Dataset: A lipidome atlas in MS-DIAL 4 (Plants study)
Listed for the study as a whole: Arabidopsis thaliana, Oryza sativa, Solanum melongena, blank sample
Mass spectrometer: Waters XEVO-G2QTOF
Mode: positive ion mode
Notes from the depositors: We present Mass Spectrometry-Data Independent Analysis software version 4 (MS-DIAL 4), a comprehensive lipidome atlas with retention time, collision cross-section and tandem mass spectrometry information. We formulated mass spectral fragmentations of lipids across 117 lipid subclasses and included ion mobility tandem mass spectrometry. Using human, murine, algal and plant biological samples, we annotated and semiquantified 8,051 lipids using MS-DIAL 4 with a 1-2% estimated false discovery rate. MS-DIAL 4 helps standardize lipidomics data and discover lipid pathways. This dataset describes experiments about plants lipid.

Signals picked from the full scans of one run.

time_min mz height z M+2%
10.48 428.387 3.0e2 - -
10.48 114.089 7.1e2 - -
10.48 714.499 6.3e2 - -
10.48 1056.952 4.4e2 - -
10.48 894.555 3.5e2 - -
10.48 328.321 3.2e2 - -
10.48 450.345 5.0e2 - -
10.48 893.557 3.7e2 - -
10.48 142.124 3.1e2 - -
10.49 812.821 1.3e3 - -
10.49 979.920 9.1e2 - -
10.49 371.316 6.2e2 - -
10.49 734.769 5.5e2 - -
10.49 991.891 3.8e2 - -
10.49 813.810 3.6e2 - -
10.49 1056.968 3.4e2 - -
10.49 1574.414 3.2e2 - -
10.49 714.486 2.9e2 - -
10.49 198.157 2.8e2 - -
10.49 1002.945 7.5e2 1 -
10.49 1130.946 3.1e2 - -
10.50 938.870 2.2e3 1 -
10.50 279.157 8.8e2 - -
10.50 1042.945 4.5e2 - -
10.50 871.563 1.1e3 - -
10.50 893.541 6.6e2 - -
10.50 992.866 5.6e2 - -
10.50 1029.967 4.6e2 - -
10.51 171.149 1.3e3 - -
10.51 784.800 1.1e3 - -
10.51 536.439 8.4e2 - -
10.51 139.123 5.4e2 - -
10.51 537.442 4.9e2 - -
10.51 980.903 4.3e2 - -
10.51 1017.912 4.3e2 - -
10.51 149.022 1.9e3 - -
10.51 734.763 1.0e3 - -
10.51 712.494 5.5e2 - -
10.51 965.865 5.5e2 - -
10.51 649.684 5.0e2 - -
10.51 1343.426 4.8e2 1 -
10.51 704.742 3.0e2 - -
10.51 706.743 2.9e2 - -
10.52 694.736 1.6e3 - -
10.52 733.759 1.2e3 - -
10.52 111.091 1.2e3 - -
10.52 167.033 7.7e2 - -
10.52 205.089 4.0e2 - -
10.52 1013.933 2.3e3 1 -
10.52 707.736 7.6e2 - -
10.52 1367.421 7.0e2 1 51
10.52 1028.957 6.2e2 - -
10.52 720.760 5.4e2 - -
10.52 156.137 4.8e2 - -
10.52 1053.963 3.5e2 - -
10.53 418.245 4.7e2 - -
10.53 888.892 2.9e2 - -
10.54 198.162 4.9e2 - -
10.54 929.892 3.8e2 - -
10.54 193.143 3.8e2 - -
10.54 209.081 3.4e2 - -
10.54 718.747 9.4e2 - -
10.54 675.702 9.4e2 1 -
10.54 338.340 6.2e2 - -
10.54 450.345 5.2e2 - -
10.54 915.845 4.8e2 - -
10.54 967.876 4.6e2 - -
10.54 708.747 4.1e2 - -
10.54 228.194 3.9e2 - -
10.54 890.852 3.7e2 - -
10.54 171.134 3.4e2 - -
10.54 191.068 2.9e2 - -
10.55 874.840 2.5e3 1 32
10.55 279.161 1.4e3 - -
10.55 1341.417 8.5e2 1 -
10.55 811.794 7.2e2 - -
10.55 719.746 7.2e2 - -
10.55 1001.929 6.3e2 - -
10.55 187.127 3.5e2 - -
10.55 419.320 6.8e2 - -
10.55 783.614 4.1e2 - -
10.55 207.163 3.3e2 - -
10.56 427.379 1.5e3 - -
10.56 1015.930 6.3e2 - -
10.56 968.912 3.9e2 1 -
10.56 879.799 3.6e2 - -
10.56 812.796 2.8e2 - -
10.57 188.954 1.5e3 - -
10.57 913.873 1.3e3 - -
10.57 1027.943 1.0e3 - -
10.57 279.159 9.6e2 - -
10.57 690.504 6.5e2 - -
10.57 413.267 6.4e2 - -
10.57 929.852 4.7e2 - -
10.57 1003.933 3.5e2 - -
10.57 1058.952 3.0e2 - -
10.57 193.146 3.4e2 - -
10.58 989.921 1.2e3 - -
10.58 916.861 8.5e2 - -
10.58 976.715 7.7e2 - -
10.58 198.159 4.4e2 - -
10.58 894.552 4.2e2 - -
10.58 428.384 4.1e2 - -
10.58 1315.386 4.0e2 - -
10.58 169.132 3.8e2 - -
10.58 675.727 3.8e2 - -
10.58 892.806 3.3e2 - -
10.58 730.739 3.0e2 - -
10.58 170.129 2.7e3 - -
10.58 871.574 1.3e3 - -
10.58 900.850 7.6e2 - -
10.58 1057.945 7.3e2 - -
10.58 371.307 4.1e2 - -
10.58 1017.715 3.5e2 - -
10.58 193.141 3.5e2 - -
10.58 1315.416 3.1e2 - -
10.58 953.887 1.8e3 1 -
10.58 149.025 1.1e3 - -
10.58 891.814 4.3e2 - -
10.58 976.920 4.0e2 - -
10.58 967.898 3.8e2 - -
10.58 1058.979 3.1e2 1 -
10.58 989.951 2.8e2 - -
10.59 928.886 1.4e3 - -
10.59 893.535 9.2e2 - -
10.59 1259.096 9.1e2 - -
10.59 940.910 3.2e2 - -
10.59 975.709 1.1e3 - -
10.59 1260.076 7.7e2 - -
10.59 125.109 6.9e2 - -
10.59 338.347 4.1e2 - -
10.60 952.884 2.5e3 - -
10.60 449.337 7.0e2 - -
10.60 901.856 5.1e2 - -
10.60 158.153 4.4e2 - -
10.60 199.170 4.2e2 - -
10.61 1003.738 8.4e2 - -
10.61 892.777 5.1e2 - -
10.61 195.123 4.6e2 - -
10.61 716.523 3.0e2 - -
10.62 1005.769 7.2e2 - -
10.62 1030.938 6.2e2 - -
10.62 139.118 4.4e2 - -
10.62 915.674 3.1e2 - -
10.64 986.903 1.8e3 - -
10.64 865.842 1.3e3 - -
10.64 942.892 1.2e3 - -
10.64 866.862 7.6e2 1 -
10.64 568.571 5.6e2 - -
10.64 171.134 5.1e2 - -
10.64 619.626 5.0e2 - -
10.64 296.257 3.2e2 - -
10.64 977.886 3.0e2 - -
10.66 279.161 9.8e2 - -
10.66 251.184 9.7e2 - -
10.66 551.547 8.4e2 - -
10.66 128.106 5.2e2 - -
10.66 228.197 5.2e2 - -
10.66 829.800 4.4e2 - -
10.66 970.890 4.3e2 - -
10.66 941.904 4.1e2 - -
10.66 444.414 3.7e2 - -
10.66 913.698 3.5e2 - -
10.66 436.345 3.2e2 - -
10.66 156.108 2.9e2 - -
10.66 198.165 2.8e2 - -
10.69 1006.936 1.5e3 1 -
10.69 992.907 1.1e3 - -
10.69 999.823 6.7e2 - -
10.69 920.843 5.8e2 - -
10.69 427.389 5.5e2 - -
10.69 1052.937 5.3e2 - -
10.69 1006.903 5.0e2 - -
10.69 552.559 4.4e2 - -
10.69 156.114 4.1e2 - -
10.69 1039.947 3.4e2 - -
10.69 974.927 2.9e2 - -
10.71 983.860 2.6e3 1 -
10.71 1068.780 2.0e3 - -
10.71 1012.920 1.9e3 - -
10.71 1048.940 1.3e3 - -
10.71 892.884 1.1e3 - -
10.71 1095.994 6.7e2 1 -
10.71 715.509 3.6e2 - -
10.71 171.130 3.5e2 - -
10.73 719.744 1.0e3 - -
10.73 999.843 8.0e2 - -
10.73 985.897 6.4e2 - -
10.73 450.345 4.9e2 - -
10.73 381.301 2.9e2 - -
10.74 718.750 1.2e3 - -
10.74 1049.961 5.4e2 - -
10.74 872.592 4.3e2 - -
10.74 712.481 4.2e2 - -
10.74 139.123 2.8e2 - -
10.75 1067.784 2.0e3 - -
10.77 1067.030 1.1e3 1 -
10.77 712.499 4.7e2 - -
10.77 1026.932 3.4e2 - -
10.78 966.891 6.8e2 - -
10.78 428.375 3.3e2 - -
10.78 719.758 3.2e2 - -
10.79 1067.771 6.1e2 - -
10.79 964.897 5.8e2 - -
10.79 718.741 5.7e2 - -
10.79 974.913 4.2e2 1 -
10.80 171.148 8.7e2 - -
10.80 156.139 4.0e2 - -
10.80 116.106 2.9e2 - -
10.80 876.856 2.1e3 1 24
10.80 941.893 1.5e3 - -
10.80 881.863 8.2e2 - -
10.80 915.861 6.3e2 - -
10.80 114.093 5.5e2 - -
10.80 882.882 4.9e2 - -
10.80 338.338 4.3e2 - -
10.80 309.229 2.9e2 - -
10.80 207.160 2.8e2 - -
10.80 427.375 1.7e3 - -
10.80 228.192 5.9e2 - -
10.80 217.106 3.6e2 - -
10.80 384.338 3.2e2 - -
10.81 873.573 4.3e2 - -
10.81 205.084 3.7e2 - -
10.81 1002.906 2.9e2 - -
10.81 876.840 1.6e3 - -
10.81 147.931 1.6e3 - -
10.81 279.155 1.2e3 - -
10.81 1128.068 8.0e2 - -
10.81 966.910 7.2e2 - -
10.81 1006.913 4.8e2 - -
10.81 1001.931 4.6e2 - -
10.81 1066.998 4.2e2 - -
10.81 888.858 3.2e2 - -
10.81 756.549 3.2e2 - -
10.82 917.883 6.1e2 - -
10.82 1322.222 3.7e2 - -
10.82 187.130 3.3e2 - -
10.82 111.117 3.1e2 - -
10.82 1004.921 8.5e2 - -
10.82 1000.935 4.2e2 - -
10.82 936.917 3.2e2 - -
10.82 746.755 2.9e2 - -
10.83 744.763 1.2e3 - -
10.83 251.182 1.2e3 - -
10.83 103.110 4.7e2 - -
10.83 690.516 4.6e2 - -
10.83 158.154 3.5e2 - -
10.83 241.200 3.0e2 - -
10.83 151.096 9.8e2 - -
10.83 990.908 8.8e2 - -
10.83 1068.052 5.9e2 - -
10.83 338.345 4.9e2 - -
10.83 1029.752 3.3e2 - -
10.84 419.313 6.2e2 - -
10.84 537.437 4.6e2 - -
10.84 917.911 3.5e2 - -
10.84 442.461 3.1e2 - -
10.84 871.582 1.1e3 - -
10.84 449.338 7.6e2 - -
10.84 1129.081 7.2e2 - -
10.84 167.037 5.5e2 - -
10.84 1217.940 5.1e2 - -
10.84 128.107 4.6e2 - -
10.84 721.761 3.4e2 - -
10.85 988.927 1.6e3 - -
10.85 874.838 5.4e2 - -
10.85 894.548 5.2e2 - -
10.85 444.409 3.8e2 - -
10.85 185.119 3.6e2 - -
10.85 917.868 3.2e2 - -
10.85 770.781 3.0e2 - -
10.85 746.773 2.8e2 - -
10.85 864.851 2.3e3 1 17
10.85 1127.064 2.0e3 1 -
10.85 943.883 6.0e2 - -
10.85 1068.006 4.9e2 - -
10.85 929.872 4.3e2 - -
10.85 392.287 2.5e3 - -
10.85 964.924 7.4e2 - -
10.85 968.928 5.3e2 - -
10.85 129.062 4.8e2 - -
10.85 157.136 4.7e2 - -
10.86 1128.062 1.4e3 1 41
10.86 251.184 8.6e2 - -
10.86 990.942 5.3e2 1 -
10.86 761.775 5.1e2 - -
10.86 1218.927 4.5e2 - -
10.87 199.173 4.1e2 - -
10.87 1056.981 3.6e2 - -
10.87 822.813 3.2e2 - -
10.88 955.903 1.6e3 1 -
10.88 943.913 7.9e2 - -
10.88 1031.753 7.1e2 - -
10.88 1015.949 6.1e2 1 -
10.88 1030.765 4.9e2 - -
10.88 891.891 3.9e2 - -
10.88 919.822 3.8e2 - -
10.89 745.763 3.7e2 - -
10.90 981.910 2.0e3 1 -
10.90 962.917 1.5e3 - -
10.90 946.852 4.6e2 - -
10.90 142.119 3.6e2 - -
10.90 1038.944 3.4e2 - -
10.90 1029.941 2.9e2 - -
10.91 954.910 1.8e3 - -
10.91 279.160 1.2e3 - -
10.91 251.188 9.6e2 - -
10.91 945.835 5.6e2 - -
10.91 980.914 4.7e2 - -
10.91 1016.966 4.4e2 - -
10.91 1215.921 3.1e2 - -
10.91 1032.744 7.4e2 - -
10.91 712.488 5.2e2 - -
10.91 968.911 5.2e2 - -
10.91 1018.948 5.0e2 - -
10.91 1043.967 4.4e2 - -
10.91 393.287 4.3e2 - -
10.91 1011.915 3.6e2 - -
10.91 1020.946 3.1e2 - -
10.91 198.162 3.0e2 - -
10.91 997.947 2.8e2 - -
10.93 963.891 5.6e2 1 -
10.93 1057.981 3.0e2 1 -
10.93 1017.956 4.6e2 - -
10.93 1261.070 4.5e2 - -
10.93 436.343 4.4e2 - -
10.93 371.317 4.3e2 - -
10.93 892.879 3.1e2 - -
10.93 770.778 3.0e2 - -
10.93 381.305 3.0e2 - -
10.94 981.901 9.7e2 - -
10.94 103.113 6.1e2 - -
10.94 995.923 4.7e2 - -
10.94 1042.939 3.2e2 - -
10.94 988.925 2.4e3 - -
10.94 990.928 8.3e2 1 -
10.94 983.899 4.8e2 - -
10.94 413.262 3.1e2 - -
10.94 190.957 1.2e3 - -
10.94 1128.062 8.1e2 - -
10.94 1042.984 5.6e2 - -
10.94 978.864 5.2e2 - -
10.94 1030.951 4.8e2 - -
10.94 712.503 4.1e2 - -
10.94 823.804 4.1e2 - -
10.94 139.044 3.9e2 - -
10.95 963.908 6.2e2 - -
10.95 228.196 4.4e2 - -
10.95 167.032 4.0e2 - -
10.95 195.123 4.0e2 - -
10.95 974.899 3.2e2 - -
10.95 381.294 3.1e2 - -
10.95 980.864 2.9e2 - -
10.95 871.570 2.0e3 1 14
10.95 989.923 1.7e3 - -
10.95 190.958 1.3e3 - -
10.95 536.438 9.2e2 - -
10.95 893.546 8.2e2 - -
10.95 419.311 7.5e2 - -
10.95 450.350 6.4e2 - -
10.95 125.107 6.4e2 - -
10.95 823.782 5.2e2 - -
10.95 978.894 5.1e2 - -
10.95 1029.965 4.5e2 - -
10.95 894.525 3.8e2 - -
10.95 169.136 3.3e2 - -
10.95 102.091 3.0e2 - -
10.96 193.145 5.4e2 - -
10.96 756.550 4.6e2 - -
10.96 825.794 3.5e2 - -
10.96 418.250 2.8e2 - -
10.97 1016.940 1.1e3 1 -
10.97 952.900 5.1e2 - -
10.97 839.843 4.6e2 - -
10.98 813.833 5.0e2 - -
10.99 838.816 5.0e2 - -
10.99 923.846 3.2e2 - -
11.00 1005.763 7.0e2 1 -
11.00 930.894 5.0e2 - -
11.00 979.893 3.9e2 - -
11.00 1034.002 3.1e2 - -
11.00 920.913 3.0e2 - -
11.00 1007.760 8.9e2 - -
11.00 812.827 8.0e2 - -
11.00 1032.955 6.2e2 1 -
11.00 937.811 5.3e2 - -
11.00 1041.952 4.3e2 - -
11.00 987.926 3.7e2 - -
11.00 327.077 3.1e2 - -
11.01 922.842 8.8e2 - -
11.01 986.945 6.7e2 - -
11.01 619.623 5.7e2 - -
11.01 932.915 5.0e2 - -
11.01 199.172 4.8e2 - -
11.01 972.921 4.5e2 - -
11.01 171.131 3.7e2 - -
11.01 171.156 3.2e2 - -
11.01 688.475 3.0e2 - -
11.02 427.377 1.2e3 - -
